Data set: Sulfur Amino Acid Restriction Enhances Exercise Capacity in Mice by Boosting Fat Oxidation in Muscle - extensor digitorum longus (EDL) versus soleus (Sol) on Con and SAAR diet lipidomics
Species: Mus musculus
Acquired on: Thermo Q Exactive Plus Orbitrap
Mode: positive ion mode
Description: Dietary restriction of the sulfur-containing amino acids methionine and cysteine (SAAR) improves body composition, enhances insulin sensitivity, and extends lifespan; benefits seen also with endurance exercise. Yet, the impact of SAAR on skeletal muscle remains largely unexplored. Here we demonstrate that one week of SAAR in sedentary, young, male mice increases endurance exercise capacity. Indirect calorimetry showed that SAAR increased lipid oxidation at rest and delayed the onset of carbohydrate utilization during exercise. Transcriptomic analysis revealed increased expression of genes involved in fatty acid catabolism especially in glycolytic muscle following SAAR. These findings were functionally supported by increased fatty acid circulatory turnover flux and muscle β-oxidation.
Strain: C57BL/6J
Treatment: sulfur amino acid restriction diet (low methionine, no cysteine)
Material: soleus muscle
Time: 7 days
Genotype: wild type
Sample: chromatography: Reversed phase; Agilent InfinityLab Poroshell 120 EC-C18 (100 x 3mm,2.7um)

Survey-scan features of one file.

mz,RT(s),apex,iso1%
518.368,397,4.7e5,-
546.291,397,4.6e5,-
454.316,397,4.5e5,-
753.410,397,4.3e5,-
772.432,399,3.1e6,41
756.437,399,1.4e6,-
368.279,399,1.1e6,-
696.416,399,1.0e6,-
650.374,399,9.6e5,-
253.143,399,8.2e5,-
698.360,399,7.8e5,-
587.267,399,7.1e5,-
391.208,399,5.7e5,-
390.212,399,4.4e5,-
724.411,400,8.7e5,-
830.438,400,7.9e5,-
692.384,400,7.9e5,-
470.347,400,7.7e5,-
454.264,400,6.4e5,-
752.442,400,6.2e5,-
754.458,400,5.0e5,-
782.453,400,4.9e5,-
667.372,400,4.7e5,-
639.342,400,4.6e5,-
824.463,400,4.4e5,-
325.237,402,2.0e6,-
722.432,402,1.3e6,-
699.399,402,1.3e6,-
752.406,402,1.1e6,-
756.401,402,1.1e6,39
456.331,402,1.1e6,-
326.196,402,8.6e5,-
297.184,402,7.8e5,-
884.485,402,6.5e5,-
888.480,402,4.7e5,-
734.432,402,4.4e5,-
730.421,402,4.2e5,-
311.221,403,1.3e6,-
309.169,403,1.3e6,-
740.406,403,1.1e6,-
